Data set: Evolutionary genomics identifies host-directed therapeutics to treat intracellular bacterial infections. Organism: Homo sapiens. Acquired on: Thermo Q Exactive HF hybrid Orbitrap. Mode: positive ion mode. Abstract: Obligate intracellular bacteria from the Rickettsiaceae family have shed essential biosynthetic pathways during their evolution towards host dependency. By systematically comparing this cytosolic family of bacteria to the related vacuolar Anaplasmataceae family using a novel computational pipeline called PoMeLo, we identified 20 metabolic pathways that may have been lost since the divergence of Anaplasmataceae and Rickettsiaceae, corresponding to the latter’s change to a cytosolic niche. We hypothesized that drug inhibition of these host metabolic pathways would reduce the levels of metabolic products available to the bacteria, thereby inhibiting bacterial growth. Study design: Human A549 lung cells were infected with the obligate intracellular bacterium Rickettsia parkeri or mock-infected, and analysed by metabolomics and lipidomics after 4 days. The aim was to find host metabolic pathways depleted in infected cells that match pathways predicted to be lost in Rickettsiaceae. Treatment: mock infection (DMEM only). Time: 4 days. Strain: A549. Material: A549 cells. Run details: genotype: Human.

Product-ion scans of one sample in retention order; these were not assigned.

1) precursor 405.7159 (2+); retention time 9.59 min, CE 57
70.065	599
83.060	166
84.081	240
87.055	30
93.045	134
102.726	30
103.054	62
110.071	999
120.081	276
129.102	67
130.086	63
138.066	47
141.102	39
147.113	54
212.101	40
235.119	87
288.144	63
337.187	102
396.712	103
405.716	540
505.276	68
673.364	145

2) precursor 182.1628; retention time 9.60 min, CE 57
60.056	241
76.103	45
77.109	999
79.092	25
84.995	25
119.130	34
123.114	182
137.141	82
165.137	66
182.163	537

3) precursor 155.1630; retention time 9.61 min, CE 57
60.075	228
83.890	27
90.118	167
91.125	259
92.124	72
138.136	999
155.164	168

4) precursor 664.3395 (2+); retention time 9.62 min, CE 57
104.053	64
108.846	6
109.487	7
112.087	20
113.071	18
115.086	16
127.087	20
130.050	18
136.062	7
152.082	10
155.081	8
166.078	12
166.091	8
169.108	12
197.105	8
402.186	7
570.934	8
626.173	8
664.340	999
1132.114	8

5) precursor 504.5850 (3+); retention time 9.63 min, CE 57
114.055	330
119.049	92
129.102	999
130.086	91
136.076	434
147.113	103
171.077	168
181.061	86
199.071	77
219.080	70
245.077	57
460.900	270
461.232	160
466.903	67
504.582	528
577.815	133
635.329	366
635.832	218
690.843	166
691.350	149
699.851	553
700.350	418

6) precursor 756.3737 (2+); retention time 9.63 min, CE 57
104.053	17
114.055	22
119.049	12
129.102	121
130.086	18
136.076	36
147.112	14
171.076	13
181.060	12
189.083	11
199.071	12
219.079	12
227.067	17
243.098	10
245.076	19
358.125	13
577.814	11
699.850	10
747.369	40
747.866	16
756.373	999
894.534	9

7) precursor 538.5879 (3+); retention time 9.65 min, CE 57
113.071	84
122.071	127
127.087	93
153.102	95
155.081	172
157.097	86
162.102	104
167.093	143
195.087	145
201.106	108
235.119	193
361.691	235
391.212	79
509.578	88
509.911	84
510.214	82
538.588	999
552.774	201
553.272	114
625.326	144
722.380	97
892.380	145

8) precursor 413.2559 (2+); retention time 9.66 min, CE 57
70.065	739
71.049	26
71.060	93
84.044	42
86.096	61
88.087	28
95.060	17
112.087	24
115.087	66
126.103	37
130.050	19
154.097	17
155.081	20
183.124	31
211.119	22
349.227	45
367.245	22
369.718	17
397.734	65
398.289	20
404.743	28
413.256	999

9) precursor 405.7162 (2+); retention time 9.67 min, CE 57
70.065	631
82.052	35
83.060	142
84.081	258
93.045	99
103.054	49
110.071	999
120.081	226
129.102	89
130.086	53
138.066	45
141.102	47
147.112	74
212.103	55
235.119	90
288.144	68
337.186	100
396.710	146
397.213	35
405.716	593
505.275	57
673.364	163

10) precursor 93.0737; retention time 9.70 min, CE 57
51.013	838
52.155	824
83.072	999
86.846	956

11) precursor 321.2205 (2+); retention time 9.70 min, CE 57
55.054	157
56.050	32
57.058	36
70.065	523
72.081	999
81.006	24
84.081	437
129.102	254
130.086	23
143.118	280
147.113	49
147.977	24
161.714	24
171.113	241
218.267	54
226.155	76
236.168	150
246.182	24
321.222	125
325.221	31
471.328	419
542.364	55

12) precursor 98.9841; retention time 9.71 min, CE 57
59.955	7
98.984	999

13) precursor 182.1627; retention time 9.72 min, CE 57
60.056	348
77.109	999
112.967	151
182.163	536

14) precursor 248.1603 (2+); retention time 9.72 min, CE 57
56.050	89
70.029	23
74.060	48
84.081	999
88.039	107
101.107	38
110.071	61
129.102	157
130.086	51
133.061	62
147.113	56
156.077	69
171.040	23
185.056	23
213.052	33
230.078	23
230.150	47
231.061	77
231.134	47
240.152	52
248.160	364

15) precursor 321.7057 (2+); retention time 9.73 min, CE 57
55.054	55
60.045	82
70.065	999
71.068	43
72.081	319
84.081	195
86.097	71
129.103	99
143.118	122
171.113	90
183.149	39
193.082	64
216.588	41
216.610	143
236.168	84
236.669	48
271.182	160
302.654	55
321.705	982
427.274	46
471.328	153
472.335	40

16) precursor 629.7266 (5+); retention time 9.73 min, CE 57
229.101	381
600.309	522
600.515	414
603.515	337
603.718	748
603.918	606
626.322	881
626.523	999
626.723	927
629.724	674
725.631	470
730.136	467
730.384	344
743.877	445
749.642	650
749.898	394
750.144	782
750.392	841
754.143	450
754.398	560
754.648	475
754.895	400

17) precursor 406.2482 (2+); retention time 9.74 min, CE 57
57.045	32
70.065	999
71.068	32
74.071	67
83.060	42
84.044	52
84.081	71
86.096	64
93.045	26
97.076	27
110.071	177
112.087	56
115.087	35
120.081	29
126.102	27
154.097	31
333.218	24
337.187	22
342.220	33
384.274	27
397.734	43
406.249	872

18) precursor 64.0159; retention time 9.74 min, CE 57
50.271	834
51.379	900
52.101	875
52.882	999
52.885	788
56.193	720
56.411	948
59.299	992
59.761	743
60.280	801
61.111	727

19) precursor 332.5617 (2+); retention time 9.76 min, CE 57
60.388	26
73.529	24
78.034	37
80.049	119
84.081	76
95.317	26
96.044	79
97.028	161
98.984	28
106.029	62
119.035	46
123.055	999
136.062	840
137.046	45
232.083	42
428.035	139
496.742	25

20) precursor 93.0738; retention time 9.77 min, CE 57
57.070	999
64.274	893
74.397	966
93.074	956

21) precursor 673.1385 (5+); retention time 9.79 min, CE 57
240.095	11
251.113	16
253.165	14
259.154	13
269.122	11
284.123	12
525.304	15
628.270	25
658.728	11
661.726	13
664.138	9
664.330	8
664.526	8
664.728	12
669.926	14
670.127	16
670.326	11
673.132	999
684.350	12
684.607	11
871.346	8
894.369	8

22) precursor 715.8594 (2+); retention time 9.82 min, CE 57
110.071	13
115.050	12
118.428	14
129.102	119
141.102	108
169.097	106
173.129	26
240.134	50
276.156	63
311.171	28
476.271	35
680.341	64
706.852	16
707.353	48
715.859	999
955.447	21
1006.498	21
1120.542	30
1137.547	13
1155.566	20
1191.574	26
1262.625	22

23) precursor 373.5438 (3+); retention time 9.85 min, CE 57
84.081	33
95.060	32
104.903	19
112.086	27
115.086	39
120.081	127
131.368	18
153.613	17
203.150	30
218.389	17
330.929	17
344.516	32
373.544	999
537.285	51
537.786	34
754.237	20
894.372	23
911.498	19

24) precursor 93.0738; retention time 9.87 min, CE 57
58.143	634
93.074	999

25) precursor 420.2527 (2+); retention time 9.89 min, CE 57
70.065	814
72.081	34
84.081	918
85.084	24
98.060	62
129.102	999
141.103	33
169.097	23
179.393	21
188.234	20
195.111	21
200.139	260
320.687	515
321.189	55
420.252	61
529.654	21
543.313	36
640.366	436
641.371	54

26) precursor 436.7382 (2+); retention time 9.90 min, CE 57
70.065	501
82.489	22
84.044	75
86.096	112
96.487	31
112.087	87
115.087	26
120.023	25
130.050	66
218.420	30
235.873	28
294.380	26
336.363	24
340.655	24
346.571	24
436.738	999
449.721	25
765.852	29

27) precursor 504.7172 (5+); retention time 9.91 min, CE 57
192.113	52
195.112	31
197.103	24
198.011	20
203.151	42
214.166	47
221.470	21
237.133	49
242.161	76
306.192	31
334.188	39
424.303	90
452.298	59
487.496	23
496.501	30
501.914	36
504.717	999
619.630	46
619.876	24
1109.669	22
2180.308	26

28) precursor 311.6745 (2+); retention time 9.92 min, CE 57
60.045	452
70.065	474
75.312	61
75.789	58
91.262	60
94.309	70
111.934	58
112.087	80
115.087	67
120.080	92
120.738	73
238.141	220
303.157	90
311.674	999

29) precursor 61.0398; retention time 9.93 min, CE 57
54.221	23
58.805	24
61.040	999

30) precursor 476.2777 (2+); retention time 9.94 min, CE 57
70.065	519
71.049	15
71.060	122
84.044	48
88.087	21
97.076	18
115.087	32
126.055	17
126.103	41
130.050	17
147.076	25
154.098	19
172.109	23
183.124	42
207.134	21
211.119	21
244.128	32
341.183	38
441.251	35
460.758	53
476.278	999
580.329	21

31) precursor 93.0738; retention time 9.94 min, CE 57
65.320	632
93.074	999

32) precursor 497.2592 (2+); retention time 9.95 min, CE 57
70.065	138
72.081	43
84.045	39
84.081	739
85.040	19
85.084	17
91.054	120
102.055	20
107.049	27
112.087	25
115.087	26
119.049	48
127.050	26
129.102	92
136.076	162
155.045	17
172.071	22
488.747	60
497.259	999
531.286	18
808.393	17
865.416	60

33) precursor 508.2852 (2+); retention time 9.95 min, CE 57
71.518	26
84.044	38
84.081	476
86.096	98
92.580	20
96.081	25
100.607	25
106.905	24
112.087	29
115.086	28
129.102	145
141.103	25
151.087	33
169.097	34
179.155	26
197.103	28
436.767	30
470.770	63
499.282	25
508.287	999
598.210	25

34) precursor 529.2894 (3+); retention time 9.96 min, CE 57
129.102	748
133.060	171
141.102	202
169.097	186
183.076	285
200.139	105
240.133	96
456.921	211
457.252	75
462.597	930
462.929	582
486.272	360
486.608	148
523.616	221
523.947	115
529.289	999
644.863	122
684.385	91
684.877	157
693.392	803
693.889	519
727.399	102

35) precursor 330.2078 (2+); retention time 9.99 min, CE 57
55.055	167
56.050	74
57.058	36
60.045	49
70.065	577
72.081	999
74.060	44
84.081	589
98.984	120
129.102	333
147.113	37
159.112	186
187.108	249
217.116	95
228.152	45
237.156	142
280.676	50
302.647	40
330.206	127
472.513	37
473.309	312
560.338	64

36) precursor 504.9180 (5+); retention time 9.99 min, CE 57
183.148	17
192.113	16
193.717	12
195.113	22
197.104	18
203.149	17
237.134	31
242.160	41
394.821	13
424.303	40
425.308	19
452.298	32
493.503	14
496.310	15
501.710	19
501.915	17
504.918	999
619.624	16
785.451	15
1244.047	15

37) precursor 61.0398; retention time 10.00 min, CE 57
61.040	999

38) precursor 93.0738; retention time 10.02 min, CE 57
52.361	794
55.580	999
89.339	847
91.378	868

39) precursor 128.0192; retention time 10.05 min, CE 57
55.055	420
82.065	999
93.887	340

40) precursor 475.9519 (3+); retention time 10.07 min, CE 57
100.075	383
129.102	784
145.097	464
157.097	186
173.092	401
173.128	305
185.091	155
186.123	221
201.123	166
216.689	272
216.714	181
254.148	266
435.281	201
469.951	199
475.951	187
478.798	169
527.324	999
527.825	366
577.849	947
578.347	558
627.383	958
627.886	478

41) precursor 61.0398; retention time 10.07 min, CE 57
55.664	24
61.040	999

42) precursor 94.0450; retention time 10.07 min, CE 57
59.955	89
71.029	999
80.034	270
85.024	113

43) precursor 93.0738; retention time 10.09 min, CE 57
51.351	849
65.612	999
70.734	882
78.870	794

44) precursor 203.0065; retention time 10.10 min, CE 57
138.964	137
156.975	999
161.981	37
174.985	454
179.991	861
198.001	256

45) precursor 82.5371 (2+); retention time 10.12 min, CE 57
52.351	55
57.373	58
62.024	85
71.029	999
80.034	161
100.024	75
111.819	62
144.236	59

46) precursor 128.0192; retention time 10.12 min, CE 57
82.065	999
105.003	669
118.035	983

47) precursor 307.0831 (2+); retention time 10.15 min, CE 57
56.050	187
58.995	106
74.006	83
76.022	172
76.039	137
77.945	67
79.686	83
84.044	999
85.040	123
96.044	100
118.510	76
130.050	448
131.044	95
179.047	89
231.042	104
238.569	71
243.044	91
266.468	87
355.072	151
409.083	83
589.004	89

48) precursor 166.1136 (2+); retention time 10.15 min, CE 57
60.056	245
70.065	999
71.049	24
112.087	41
116.071	72
120.081	51
130.097	25
136.590	92
158.092	29
166.113	70
175.119	209

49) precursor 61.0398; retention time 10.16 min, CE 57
55.107	25
55.834	24
61.040	999

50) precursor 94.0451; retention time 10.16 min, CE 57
59.895	139
61.986	131
71.029	999
80.034	218

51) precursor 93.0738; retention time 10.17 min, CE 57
50.409	668
63.323	664
70.761	629
72.108	548
75.797	759
87.118	640
93.074	999

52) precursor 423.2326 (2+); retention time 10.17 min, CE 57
60.044	98
70.065	164
84.081	552
92.015	25
108.081	28
129.102	134
158.698	30
186.123	33
219.045	62
257.421	26
345.985	31
385.715	91
406.816	31
423.232	999

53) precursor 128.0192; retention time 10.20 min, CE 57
55.054	271
82.065	999
118.035	380
125.968	269

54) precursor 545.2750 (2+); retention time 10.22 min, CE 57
81.045	43
83.060	153
84.044	64
84.081	190
93.045	121
102.055	35
103.054	43
110.071	455
112.087	123
120.081	89
129.102	32
130.087	47
169.109	59
197.103	41
297.167	35
443.234	55
453.973	31
471.233	42
527.256	30
536.267	76
545.275	999
867.779	31

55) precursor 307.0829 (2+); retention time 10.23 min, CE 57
53.653	216
54.675	226
61.115	229
70.287	252
83.965	253
84.044	999
90.599	265
108.881	283
130.050	661
184.523	250
218.602	603
255.635	290
335.833	250
355.075	347

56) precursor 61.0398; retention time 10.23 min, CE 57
57.203	26
61.040	999

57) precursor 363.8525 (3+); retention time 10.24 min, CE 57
80.289	105
83.060	129
83.981	101
84.045	121
84.081	585
89.023	109
110.071	782
120.081	187
129.103	204
150.587	112
216.657	170
271.150	105
290.938	98
302.642	137
310.161	115
334.167	107
357.849	212
358.179	119
363.852	999
395.225	122
481.237	122
636.704	115

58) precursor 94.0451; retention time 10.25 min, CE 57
62.024	176
71.029	999
83.978	160

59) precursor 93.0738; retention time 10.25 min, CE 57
56.295	765
59.896	788
83.981	773
85.276	836
93.073	999

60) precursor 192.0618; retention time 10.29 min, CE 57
68.982	164
86.993	164
100.025	181
105.003	216
108.045	87
110.008	87
128.019	999
146.029	123
